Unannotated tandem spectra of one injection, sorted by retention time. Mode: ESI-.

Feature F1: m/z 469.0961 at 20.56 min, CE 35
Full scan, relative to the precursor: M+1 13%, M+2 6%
  306.2288, 7
  309.2787, 3
  339.2085, 54
  365.1520, 4
  385.1259, 85
  393.3227, 5
  422.4749, 17
  423.1628, 100
  425.2484, 5

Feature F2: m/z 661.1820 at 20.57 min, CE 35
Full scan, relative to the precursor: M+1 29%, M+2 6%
  394.2798, 3
  411.0720, 5
  453.3266, 10
  471.2087, 69
  472.2664, 70
  495.4841, 4
  513.1650, 25
  514.2026, 20
  540.1608, 3
  567.2731, 8
  568.2131, 15
  585.3316, 44
  586.3400, 50
  601.4752, 11
  602.3953, 10
  612.1096, 5
  619.2999, 4
  620.2393, 3
  629.2831, 92
  630.3514, 100
  643.2690, 18
  644.3228, 34

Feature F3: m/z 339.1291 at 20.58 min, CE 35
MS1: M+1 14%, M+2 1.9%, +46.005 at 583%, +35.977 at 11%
  160.9039, 8
  207.0708, 100
  208.1103, 39

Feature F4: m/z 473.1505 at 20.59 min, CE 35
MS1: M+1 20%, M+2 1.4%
  133.0284, 71
  202.9478, 6
  268.0413, 12
  283.0715, 8
  298.2416, 15
  305.2697, 7
  306.1548, 7
  319.0880, 5
  341.2687, 37
  342.3033, 10
  343.2835, 10
  353.1454, 35
  367.0129, 5
  387.0266, 27
  424.7484, 10
  427.1177, 100
  429.1708, 11
  440.2450, 7
  453.8878, 7
  455.0294, 63

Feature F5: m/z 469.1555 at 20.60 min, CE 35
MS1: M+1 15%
  193.2188, 3
  261.1093, 3
  306.1927, 10
  339.2604, 69
  364.8919, 6
  382.3268, 7
  385.0087, 100
  422.4763, 35
  423.1062, 97

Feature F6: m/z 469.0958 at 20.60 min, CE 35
  306.2740, 4
  339.2398, 69
  363.1787, 5
  365.3272, 5
  385.0431, 91
  393.4196, 5
  422.4036, 14
  423.0740, 100
  451.1658, 6

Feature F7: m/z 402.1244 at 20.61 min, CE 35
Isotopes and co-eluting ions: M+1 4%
  155.0502, 7
  176.9839, 4
  192.1329, 16
  219.9984, 7
  269.8109, 13
  298.0024, 17
  317.8218, 18
  319.9996, 8
  338.4207, 11
  356.1861, 100
  358.1664, 17
  358.8001, 8
  373.9475, 22
  383.2362, 12
  384.0981, 35

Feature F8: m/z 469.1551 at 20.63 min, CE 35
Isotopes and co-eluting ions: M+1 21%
  306.2318, 3
  339.2359, 81
  384.9955, 88
  422.9002, 100

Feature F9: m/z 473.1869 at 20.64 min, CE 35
  133.0260, 50
  203.1393, 6
  269.2034, 7
  295.2139, 9
  304.9194, 11
  340.0791, 3
  341.2040, 20
  342.2372, 6
  352.8781, 5
  357.3664, 4
  359.0897, 4
  383.2699, 4
  387.1958, 4
  425.7712, 4
  427.1730, 100
  429.3419, 3
  436.0165, 3
  453.4503, 7
  455.0612, 9

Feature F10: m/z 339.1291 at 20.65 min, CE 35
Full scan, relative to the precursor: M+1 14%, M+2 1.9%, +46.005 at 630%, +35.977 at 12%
  160.9987, 8
  207.1022, 100
  208.1057, 30

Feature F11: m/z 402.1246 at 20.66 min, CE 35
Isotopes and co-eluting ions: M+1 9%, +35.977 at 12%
  182.1053, 19
  205.9624, 7
  213.7845, 11
  233.0611, 7
  297.3343, 13
  298.0104, 18
  304.0546, 44
  314.0880, 4
  318.1801, 6
  338.1433, 7
  340.2116, 9
  354.8969, 14
  356.0569, 100
  357.8389, 12
  383.0962, 8
  384.2112, 13

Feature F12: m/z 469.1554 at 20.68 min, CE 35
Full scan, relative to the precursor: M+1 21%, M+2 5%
  339.2598, 94
  385.0780, 97
  422.9309, 100
  451.1703, 3

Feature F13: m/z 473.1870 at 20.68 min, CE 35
  132.9859, 100
  177.1944, 9
  225.9201, 11
  281.0859, 10
  295.1625, 9
  308.1458, 6
  311.1220, 22
  327.3038, 13
  339.1434, 8
  340.9429, 40
  341.8913, 13
  343.1550, 36
  353.2208, 38
  367.3379, 6
  383.4221, 19
  386.9940, 12
  388.9541, 10
  411.0652, 13
  426.9379, 62
  429.2430, 9
  453.3775, 60
  455.0959, 62

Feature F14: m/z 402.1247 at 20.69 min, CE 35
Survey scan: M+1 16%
  186.1575, 19
  206.1284, 15
  222.0589, 5
  224.2642, 6
  228.2014, 10
  229.0024, 6
  258.0450, 6
  267.0570, 5
  287.2618, 5
  310.0613, 17
  355.9461, 45
  358.1106, 20
  371.9583, 25
  384.1531, 100

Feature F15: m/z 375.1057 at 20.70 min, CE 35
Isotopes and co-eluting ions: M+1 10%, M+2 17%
  199.7904, 3
  339.2433, 100

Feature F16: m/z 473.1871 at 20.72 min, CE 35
  132.9469, 100
  177.1880, 5
  191.1067, 9
  245.9878, 4
  258.0167, 10
  265.2608, 17
  268.1220, 7
  269.1554, 8
  273.2512, 8
  301.1380, 8
  339.1826, 6
  341.1931, 44
  342.0578, 10
  369.2917, 8
  387.1652, 6
  389.0737, 16
  401.4313, 8
  413.2993, 5
  427.0287, 80
  429.9255, 6
  453.3277, 17
  455.2154, 48

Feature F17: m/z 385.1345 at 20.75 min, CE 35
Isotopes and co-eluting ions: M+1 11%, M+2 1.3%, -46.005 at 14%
  339.1495, 100

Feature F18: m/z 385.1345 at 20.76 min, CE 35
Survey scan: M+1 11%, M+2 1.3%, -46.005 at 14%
  224.9696, 3
  339.1862, 5
  340.3826, 29
  341.1691, 100

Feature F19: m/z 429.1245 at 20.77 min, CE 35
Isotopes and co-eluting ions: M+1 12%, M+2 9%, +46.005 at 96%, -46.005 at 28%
  297.1359, 5
  339.1841, 93
  341.1378, 15
  383.1321, 100
  385.2235, 11
  411.2038, 5

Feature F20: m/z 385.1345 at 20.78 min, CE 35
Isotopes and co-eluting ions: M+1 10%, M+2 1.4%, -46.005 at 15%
  339.1404, 100

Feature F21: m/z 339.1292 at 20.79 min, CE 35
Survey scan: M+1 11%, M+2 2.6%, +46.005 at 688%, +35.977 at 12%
  161.0169, 9
  207.0629, 100

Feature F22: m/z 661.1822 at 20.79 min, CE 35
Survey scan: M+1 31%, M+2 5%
  411.2607, 4
  435.2673, 3
  453.2197, 7
  471.3069, 72
  495.2892, 5
  513.3162, 26
  567.3165, 11
  585.3218, 39
  601.3096, 10
  611.2443, 3
  619.2982, 12
  629.3406, 100
  643.2450, 28

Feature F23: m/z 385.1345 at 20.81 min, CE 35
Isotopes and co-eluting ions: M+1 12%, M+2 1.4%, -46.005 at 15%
  339.1799, 100

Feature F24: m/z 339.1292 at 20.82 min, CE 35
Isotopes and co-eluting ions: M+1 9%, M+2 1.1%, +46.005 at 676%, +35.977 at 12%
  160.9856, 8
  207.0690, 100

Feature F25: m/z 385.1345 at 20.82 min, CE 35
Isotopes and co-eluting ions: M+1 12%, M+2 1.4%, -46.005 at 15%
  339.1717, 9
  340.2002, 100

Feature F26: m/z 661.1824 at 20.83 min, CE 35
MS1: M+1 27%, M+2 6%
  317.0536, 3
  411.1439, 5
  435.1981, 3
  453.1726, 9
  471.2383, 67
  495.2175, 5
  513.2707, 19
  567.3439, 12
  585.2448, 36
  601.3504, 10
  611.2490, 3
  619.3633, 11
  629.3508, 100
  643.2401, 27

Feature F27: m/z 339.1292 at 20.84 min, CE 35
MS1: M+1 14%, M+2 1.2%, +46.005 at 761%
  161.0174, 8
  207.0228, 100

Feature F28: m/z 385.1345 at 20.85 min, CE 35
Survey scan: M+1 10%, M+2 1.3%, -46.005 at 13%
  339.2475, 10
  340.1708, 100

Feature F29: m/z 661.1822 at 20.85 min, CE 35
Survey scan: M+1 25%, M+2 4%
  411.2994, 5
  453.3170, 5
  471.2584, 69
  495.3050, 5
  513.3101, 19
  567.2186, 13
  585.2384, 39
  601.3454, 9
  611.3116, 4
  619.3694, 12
  629.2648, 100
  643.2777, 27

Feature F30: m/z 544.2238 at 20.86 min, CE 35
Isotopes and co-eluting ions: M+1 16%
  204.0725, 100
  286.1558, 12
  333.0913, 4
  338.3223, 10
  370.1924, 19
  382.3876, 5
  397.3420, 6
  412.9851, 13
  424.0001, 4
  454.2960, 5
  483.3257, 8
  498.1702, 9
  514.3849, 7
  526.3115, 29

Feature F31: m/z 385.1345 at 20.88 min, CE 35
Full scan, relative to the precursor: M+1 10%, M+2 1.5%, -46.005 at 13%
  339.3979, 17
  340.2537, 100

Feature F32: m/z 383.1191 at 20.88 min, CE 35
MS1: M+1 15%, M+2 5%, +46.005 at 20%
  111.8441, 3
  113.0300, 52
  114.9775, 3
  156.9918, 18
  160.9548, 14
  172.8595, 6
  174.9751, 35
  189.2207, 8
  207.1146, 68
  249.2867, 4
  265.2067, 7
  277.1136, 5
  282.8886, 3
  303.2816, 5
  305.1794, 9
  307.2974, 6
  321.3106, 25
  323.2120, 72
  337.2265, 5
  339.3177, 5
  341.2967, 7
  365.1225, 100

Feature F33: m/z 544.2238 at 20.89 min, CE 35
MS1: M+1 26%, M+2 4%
  158.0659, 24
  204.0817, 100
  205.0488, 13
  335.2329, 14
  378.3349, 9
  383.2418, 13
  395.0424, 11
  413.1813, 44
  423.1423, 10
  436.2267, 10
  437.4039, 10
  449.9559, 12
  499.1345, 12

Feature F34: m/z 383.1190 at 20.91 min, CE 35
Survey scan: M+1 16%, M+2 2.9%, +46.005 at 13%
  113.0004, 71
  129.0258, 13
  143.1437, 3
  157.0172, 35
  159.0709, 4
  161.0306, 13
  175.0163, 40
  203.8904, 7
  207.1434, 93
  239.1811, 5
  247.0338, 6
  265.1511, 18
  321.2676, 50
  323.0583, 88
  336.7927, 7
  337.4032, 6
  340.8421, 4
  347.1754, 10
  365.2208, 100

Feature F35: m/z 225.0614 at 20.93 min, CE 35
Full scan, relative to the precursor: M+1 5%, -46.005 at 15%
  178.9531, 100

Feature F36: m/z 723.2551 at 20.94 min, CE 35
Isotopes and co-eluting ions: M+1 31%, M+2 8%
  337.1876, 4
  383.4334, 100
  384.3165, 40
  470.8210, 9
  535.0097, 13
  592.3904, 7
  620.0734, 23
  640.3002, 11
  657.6831, 24
  703.3984, 54
  704.3410, 41

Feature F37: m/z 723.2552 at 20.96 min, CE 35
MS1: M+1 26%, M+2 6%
  383.2448, 100
  703.5203, 6

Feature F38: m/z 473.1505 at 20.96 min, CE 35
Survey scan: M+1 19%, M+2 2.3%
  132.9870, 10
  269.1294, 5
  341.8124, 6
  360.0795, 3
  383.2482, 100
  387.1104, 6
  427.1205, 64
  429.3445, 3
  437.2466, 19
  453.1286, 8

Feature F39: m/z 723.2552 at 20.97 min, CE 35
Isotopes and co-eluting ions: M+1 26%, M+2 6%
  354.2108, 7
  383.1837, 82
  384.1431, 50
  620.2601, 5
  703.2787, 100
  704.4838, 52
  706.7119, 15
  707.4680, 5

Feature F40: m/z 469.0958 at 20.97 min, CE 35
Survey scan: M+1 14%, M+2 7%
  216.8626, 5
  277.0540, 7
  278.0296, 5
  320.0529, 10
  321.2581, 3
  339.2311, 64
  362.0686, 5
  363.2638, 3
  373.2377, 3
  381.2847, 4
  383.2284, 76
  384.3542, 39
  385.1243, 91
  423.0004, 100
  425.3060, 5
  441.2510, 3

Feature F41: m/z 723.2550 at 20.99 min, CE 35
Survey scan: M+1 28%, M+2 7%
  262.2518, 29
  383.2294, 100
  384.1823, 40
  498.7430, 22
  559.4803, 6
  570.9860, 17
  678.2463, 9
  680.2048, 16
  703.1812, 33
  704.4347, 43
  705.7685, 35

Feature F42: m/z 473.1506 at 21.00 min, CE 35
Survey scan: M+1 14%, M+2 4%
  133.0020, 20
  303.7554, 3
  339.3415, 7
  341.1335, 15
  357.2843, 5
  383.1596, 100
  388.1190, 3
  425.9256, 3
  427.1730, 37
  429.2533, 11
  437.8505, 10
  453.1370, 10
  455.1424, 7
  456.3754, 6

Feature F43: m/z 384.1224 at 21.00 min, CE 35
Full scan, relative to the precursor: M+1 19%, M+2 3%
  112.0172, 12
  112.9283, 60
  113.9007, 29
  156.9031, 35
  158.0402, 14
  161.0522, 19
  162.0501, 11
  175.0941, 29
  175.9940, 20
  190.0803, 14
  207.1220, 79
  208.1096, 96
  248.1454, 8
  249.0244, 7
  304.1559, 13
  321.2554, 7
  322.1182, 42
  323.2588, 53
  324.1852, 57
  348.2942, 19
  366.3146, 100
  366.9631, 11

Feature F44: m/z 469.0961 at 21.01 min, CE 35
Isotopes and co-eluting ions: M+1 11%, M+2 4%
  260.8261, 3
  306.2170, 6
  339.2723, 39
  383.2013, 56
  385.2212, 100
  422.4603, 22
  423.1483, 72
  425.1523, 4
  441.1817, 7
  451.0932, 3

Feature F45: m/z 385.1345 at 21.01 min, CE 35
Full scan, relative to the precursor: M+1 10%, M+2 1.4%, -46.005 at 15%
  152.9259, 10
  197.0157, 4
  225.0896, 12
  267.0193, 5
  339.2226, 3
  340.1930, 6
  341.1857, 100

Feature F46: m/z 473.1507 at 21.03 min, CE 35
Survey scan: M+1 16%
  132.9456, 5
  250.9612, 3
  338.1063, 4
  340.2647, 4
  341.2622, 4
  353.0986, 6
  357.2459, 8
  380.9843, 4
  383.1868, 100
  387.0754, 7
  398.0034, 3
  427.2005, 42
  429.2837, 7
  436.9392, 10
  453.2136, 8

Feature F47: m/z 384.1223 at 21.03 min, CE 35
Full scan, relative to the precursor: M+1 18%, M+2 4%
  113.0585, 30
  114.0574, 7
  128.9876, 6
  156.9008, 9
  158.0676, 20
  161.0302, 8
  161.9551, 6
  175.0188, 30
  175.9723, 16
  207.0752, 57
  208.0974, 62
  265.2791, 7
  304.2557, 8
  321.2453, 8
  322.2435, 23
  323.1100, 39
  324.1941, 30
  336.9424, 3
  339.9925, 3
  348.2825, 11
  365.3662, 12
  366.1489, 100

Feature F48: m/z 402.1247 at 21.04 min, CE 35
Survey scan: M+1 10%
  268.0133, 9
  304.3641, 15
  356.0949, 100
  372.4124, 4

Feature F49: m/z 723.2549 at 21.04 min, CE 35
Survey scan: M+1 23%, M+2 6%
  383.1997, 100
  384.2874, 9
  705.4043, 3

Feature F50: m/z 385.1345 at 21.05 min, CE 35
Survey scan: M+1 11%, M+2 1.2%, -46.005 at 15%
  153.0641, 4
  225.0815, 5
  339.1951, 6
  340.3742, 21
  341.2731, 100

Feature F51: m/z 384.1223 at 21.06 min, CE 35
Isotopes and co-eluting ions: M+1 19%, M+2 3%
  111.0625, 8
  112.8720, 51
  114.0725, 19
  129.0621, 8
  156.9663, 35
  161.1587, 20
  175.1400, 62
  176.1669, 11
  207.1176, 100
  208.1433, 65
  247.2258, 7
  265.0845, 8
  304.3759, 6
  308.1142, 10
  321.3140, 26
  322.2693, 37
  323.1268, 43
  324.1111, 63
  337.3347, 6
  348.2773, 6
  365.2007, 48
  366.3148, 94

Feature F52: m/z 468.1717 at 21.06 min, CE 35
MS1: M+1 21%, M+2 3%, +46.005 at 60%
  217.0715, 5
  248.9834, 9
  259.9725, 9
  278.0338, 12
  301.9319, 5
  320.0873, 55
  320.9854, 30
  333.0087, 7
  334.0117, 12
  339.1761, 62
  346.2247, 7
  362.1543, 28
  376.2119, 7
  381.3025, 6
  383.2362, 55
  384.3122, 100
  386.0698, 6
  408.2061, 3
  421.1494, 11
  422.1776, 66
  438.1151, 5
  450.3211, 4

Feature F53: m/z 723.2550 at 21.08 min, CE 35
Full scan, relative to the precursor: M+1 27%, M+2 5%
  383.1559, 100
  384.2415, 10

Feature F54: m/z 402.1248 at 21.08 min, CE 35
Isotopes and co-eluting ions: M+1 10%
  267.2849, 13
  355.9573, 100

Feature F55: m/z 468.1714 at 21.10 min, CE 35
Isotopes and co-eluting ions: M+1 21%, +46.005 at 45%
  218.2662, 4
  225.1100, 5
  241.1484, 4
  249.1965, 7
  260.0262, 9
  277.9758, 5
  279.0580, 14
  306.1830, 4
  320.1598, 40
  321.3105, 4
  339.2494, 100
  348.1563, 6
  353.1006, 4
  361.1603, 7
  362.1185, 26
  363.2753, 9
  365.3233, 4
  381.3351, 7
  383.2647, 73
  384.2633, 75
  421.1684, 15
  422.2019, 61

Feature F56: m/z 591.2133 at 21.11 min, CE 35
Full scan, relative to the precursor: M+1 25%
  323.2634, 5
  383.2917, 11
  477.3478, 8
  500.9883, 21
  523.1439, 4
  534.3257, 19
  545.3363, 13
  547.1130, 9
  571.3038, 100
  573.0789, 5

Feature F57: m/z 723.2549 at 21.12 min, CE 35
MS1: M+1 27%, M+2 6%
  383.1998, 100
  384.2416, 5

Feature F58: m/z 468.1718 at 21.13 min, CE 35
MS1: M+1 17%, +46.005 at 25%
  217.1396, 6
  249.1125, 10
  277.9613, 6
  320.2238, 24
  321.2112, 11
  332.4070, 3
  333.6678, 7
  334.3253, 7
  339.2580, 100
  346.1592, 7
  347.0468, 3
  348.2091, 4
  362.1052, 37
  374.1803, 4
  381.1848, 4
  383.2204, 77
  384.2481, 43
  407.1796, 6
  421.2528, 18
  422.1061, 33
  450.1041, 13

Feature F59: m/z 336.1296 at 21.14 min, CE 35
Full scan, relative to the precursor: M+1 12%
  127.9713, 39
  246.2119, 43
  268.1879, 14
  290.1751, 7
  292.1036, 16
  293.1996, 61
  299.9324, 16
  302.3047, 19
  318.2641, 100

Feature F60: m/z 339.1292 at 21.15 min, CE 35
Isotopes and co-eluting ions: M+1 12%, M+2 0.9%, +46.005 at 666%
  160.9688, 7
  207.0628, 100
  208.0200, 14

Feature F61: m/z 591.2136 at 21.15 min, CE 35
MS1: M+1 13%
  251.1226, 7
  383.1879, 28
  500.0895, 4
  571.3728, 100
  573.0084, 5
  574.2578, 4

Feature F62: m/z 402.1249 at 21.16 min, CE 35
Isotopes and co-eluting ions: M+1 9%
  220.9292, 60
  239.9834, 74
  254.0906, 100
  279.9054, 14
  318.0161, 20

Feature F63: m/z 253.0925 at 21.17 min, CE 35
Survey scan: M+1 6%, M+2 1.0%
  167.0603, 5
  207.0805, 100

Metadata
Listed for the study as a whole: Petroselinum crispum, blank sample
MS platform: LTQ-FT (Thermo Fisher Scientific)
Sample: organism: Petroselinum crispum; treatment: cultivation shelf grown; cultivar: Paramount; tissue: shoot
Dataset: LC-MS analysis of parsley
